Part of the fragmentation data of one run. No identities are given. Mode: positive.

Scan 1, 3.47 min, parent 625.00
{"productMz": [120.0813,121.0889,146.0606,172.1123,206.1543,220.1334,228.1746,260.2015,261.2046,267.1138,312.1962,313.1995,371.1971,394.2309], "abundance": [41,42,37,42,45,36,58,999,181,90,193,37,48,110]}

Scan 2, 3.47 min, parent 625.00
{"productMz": [120.0808,121.0895,146.0605,228.1744,260.2016,261.2049,267.1136,312.1964,313.1999,371.1978,394.2312,427.1031,511.1242,587.1375], "abundance": [61,60,63,61,999,176,134,309,60,76,157,54,53,47]}

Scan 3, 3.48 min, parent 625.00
{"productMz": [120.0813,121.0892,146.0602,260.2014,261.2046,267.1136,312.1966,313.1998,371.1974,394.2314,479.2842,503.1670,511.1243,539.2683], "abundance": [122,151,142,999,179,278,889,178,162,328,87,92,90,84]}

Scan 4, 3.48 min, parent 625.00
{"productMz": [120.0808,121.0649,121.0889,146.0606,162.0419,206.0823,260.2013,267.1133,312.1961,313.1996,371.1974,394.2316,479.2841,503.1671], "abundance": [114,80,139,153,102,78,404,254,999,210,178,340,93,80]}

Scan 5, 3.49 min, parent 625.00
{"productMz": [120.0813,121.0891,146.0607,162.0416,206.0813,260.2009,267.1133,312.1961,313.1996,371.1974,394.2317,395.2345,479.2836,503.1668], "abundance": [142,133,173,108,98,171,287,999,207,227,549,104,111,97]}

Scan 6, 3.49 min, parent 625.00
{"productMz": [120.0809,121.0651,146.0605,162.0417,183.0926,206.0825,267.1137,312.1963,313.2004,371.1972,394.2318,395.2349,471.3544,503.1678], "abundance": [199,153,295,140,139,165,471,899,177,305,999,191,174,149]}

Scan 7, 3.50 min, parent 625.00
{"productMz": [115.0546,120.0813,121.0650,146.0602,183.0923,206.0814,267.1137,312.1965,371.1973,394.2316,395.2344,471.3543,503.1668,539.2677], "abundance": [127,200,170,274,210,142,722,420,325,999,181,175,232,128]}

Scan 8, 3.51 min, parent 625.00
{"productMz": [115.0545,120.0809,121.0653,146.0607,183.0925,206.0815,267.1133,268.1165,312.1956,371.1972,394.2313,395.2343,471.3542,503.1662], "abundance": [113,146,144,225,193,131,999,185,121,265,672,130,126,316]}

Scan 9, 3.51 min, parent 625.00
{"productMz": [115.0546,120.0809,121.0654,146.0604,183.0924,206.0814,267.1133,268.1164,371.1972,394.2310,395.2342,503.1667,506.3306,539.2674], "abundance": [106,130,130,211,186,122,999,175,245,497,95,317,96,95]}

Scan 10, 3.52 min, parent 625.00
{"productMz": [115.0547,120.0810,121.0659,146.0606,162.0415,183.0924,206.0817,267.1135,268.1168,276.1959,371.1971,394.2316,503.1664,539.2672], "abundance": [150,191,215,313,145,257,168,999,176,130,360,587,324,129]}

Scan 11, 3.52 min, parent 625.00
{"productMz": [107.0496,115.0547,120.0810,121.0655,146.0604,162.0416,183.0924,206.0816,267.1140,287.1109,371.1971,394.2314,503.1668,506.3315], "abundance": [247,273,328,397,572,287,416,330,992,224,702,999,323,234]}

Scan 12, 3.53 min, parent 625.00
{"productMz": [107.0499,115.0545,120.0810,121.0656,146.0604,162.0414,183.0925,206.0822,267.1138,287.1111,371.1970,394.2314,421.1691,506.3310], "abundance": [247,286,315,407,553,316,451,334,461,286,710,999,270,257]}

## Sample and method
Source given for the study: cover crops
Preparation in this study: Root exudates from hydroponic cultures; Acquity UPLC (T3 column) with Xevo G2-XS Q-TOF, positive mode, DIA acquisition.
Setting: hydroponic
Material: root exudate
Method: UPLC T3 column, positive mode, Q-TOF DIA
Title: CoverCrop RootExudates LCMS/MS DIA
